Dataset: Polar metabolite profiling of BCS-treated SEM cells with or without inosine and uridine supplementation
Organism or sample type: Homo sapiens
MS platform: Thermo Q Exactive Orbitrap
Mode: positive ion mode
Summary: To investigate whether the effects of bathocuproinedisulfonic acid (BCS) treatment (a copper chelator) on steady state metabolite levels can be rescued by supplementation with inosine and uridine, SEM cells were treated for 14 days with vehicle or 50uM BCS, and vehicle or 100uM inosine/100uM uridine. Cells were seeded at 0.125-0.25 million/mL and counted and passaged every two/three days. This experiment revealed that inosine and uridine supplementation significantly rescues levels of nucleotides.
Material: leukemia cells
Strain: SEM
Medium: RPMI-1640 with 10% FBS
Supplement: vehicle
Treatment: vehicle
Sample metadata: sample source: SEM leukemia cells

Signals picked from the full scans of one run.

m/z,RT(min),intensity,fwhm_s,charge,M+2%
732.552,1.97,1.7e7,31,-,-
703.573,1.97,1.3e7,25,-,-
758.567,1.97,1.1e7,25,1,-
763.490,1.97,8.8e6,23,2,-
808.583,1.97,7.0e6,28,1,-
675.438,1.97,6.5e6,24,-,-
719.966,1.97,6.4e6,22,2,-
784.582,1.97,5.9e6,24,1,-
697.953,1.97,5.0e6,22,2,-
734.566,1.97,4.9e6,29,1,-
790.557,1.97,4.7e6,23,1,19
830.032,1.97,4.4e6,20,2,-
852.044,1.97,3.2e6,21,2,-
718.573,1.97,3.1e6,25,1,29
873.555,1.97,2.9e6,20,2,-
796.619,1.97,2.8e6,32,1,-
783.570,1.97,2.7e6,26,-,-
814.629,1.97,2.4e6,22,-,-
713.446,1.97,2.3e6,18,2,-
794.603,1.97,2.2e6,22,1,-
609.399,1.97,2.2e6,17,-,-
84.508,1.97,2.2e6,25,-,-
813.618,1.97,2.1e6,23,-,-
744.552,1.97,2.0e6,33,-,-
617.732,1.97,1.9e6,18,3,-
730.537,1.97,1.9e6,32,1,-
755.493,1.97,1.8e6,22,1,-
352.160,1.97,1.6e6,17,-,-
559.700,1.97,1.4e6,20,-,-
875.574,1.97,1.3e6,19,-,-
831.547,1.97,1.3e6,18,-,-
766.535,1.97,1.3e6,33,1,-
905.592,1.97,1.2e6,23,1,-
822.034,1.97,1.2e6,20,2,-
793.501,1.97,1.2e6,21,2,-
843.545,1.97,1.2e6,18,-,-
779.987,1.97,1.2e6,18,-,-
764.994,1.97,1.1e6,20,-,-
639.409,1.97,1.1e6,23,2,-
299.161,1.97,1.0e6,17,-,-
917.582,1.97,1.0e6,21,2,-
442.037,1.99,1.1e8,16,1,8
406.999,1.99,5.6e6,16,1,-
425.010,1.99,4.3e6,16,-,-
691.433,1.99,2.2e6,19,1,-
490.330,1.99,2.1e6,22,2,-
870.993,1.99,2.1e6,18,-,-
377.262,1.99,1.8e6,22,-,-
768.587,1.99,1.8e6,25,1,-
866.035,1.99,1.5e6,16,-,-
772.619,1.99,1.3e6,29,-,-
711.968,1.99,1.3e6,18,-,-
742.982,1.99,1.2e6,22,-,-
312.325,1.99,1.1e6,30,-,-
809.021,1.99,1.1e6,22,-,-
918.597,2.01,2.1e6,22,-,-
184.073,2.01,1.9e6,24,-,-
896.071,2.01,1.7e6,20,2,-
746.526,2.01,1.3e6,24,-,-
689.454,2.01,1.2e6,24,2,-
807.571,2.01,1.2e6,22,-,-
788.613,2.03,2.2e7,32,1,14
733.556,2.03,7.8e6,26,-,-
704.577,2.03,5.6e6,22,1,-
782.567,2.03,5.4e6,32,-,-
746.568,2.03,4.7e6,30,1,16
812.613,2.03,4.4e6,32,-,-
768.551,2.03,4.2e6,37,1,25
746.604,2.03,4.1e6,31,-,-
752.556,2.03,2.5e6,38,1,26
774.597,2.03,2.2e6,25,1,-
771.487,2.03,1.6e6,20,-,-
571.686,2.03,1.5e6,25,3,-
744.589,2.03,1.5e6,28,1,-
724.526,2.03,1.3e6,31,-,-
702.498,2.03,1.3e6,19,-,-
815.633,2.03,1.2e6,22,1,-
750.540,2.03,1.0e6,25,1,-
474.009,2.05,1.4e7,16,1,13
470.068,2.05,1.2e7,31,1,8
446.992,2.05,7.2e6,17,1,8
512.985,2.05,4.7e6,25,1,-
483.634,2.05,3.0e6,21,-,-
527.995,2.05,2.8e6,21,-,-
542.671,2.05,2.4e6,24,3,-
445.035,2.05,1.7e6,16,-,-
468.959,2.05,1.6e6,20,3,-
446.303,2.05,1.3e6,22,-,-
813.681,2.05,1.2e6,26,1,-
400.253,2.05,1.1e6,22,-,-
586.696,2.05,1.1e6,17,-,-
701.554,2.05,1.1e6,31,-,-
509.814,2.05,1.1e6,20,-,-
487.298,2.07,2.7e6,20,2,-
774.634,2.07,1.8e6,32,1,-
378.968,2.07,1.7e6,17,-,-
401.261,2.07,1.5e6,20,-,-
462.966,2.07,1.5e6,19,-,-
393.285,2.09,1.8e7,24,1,-
672.408,2.09,1.5e7,22,2,-
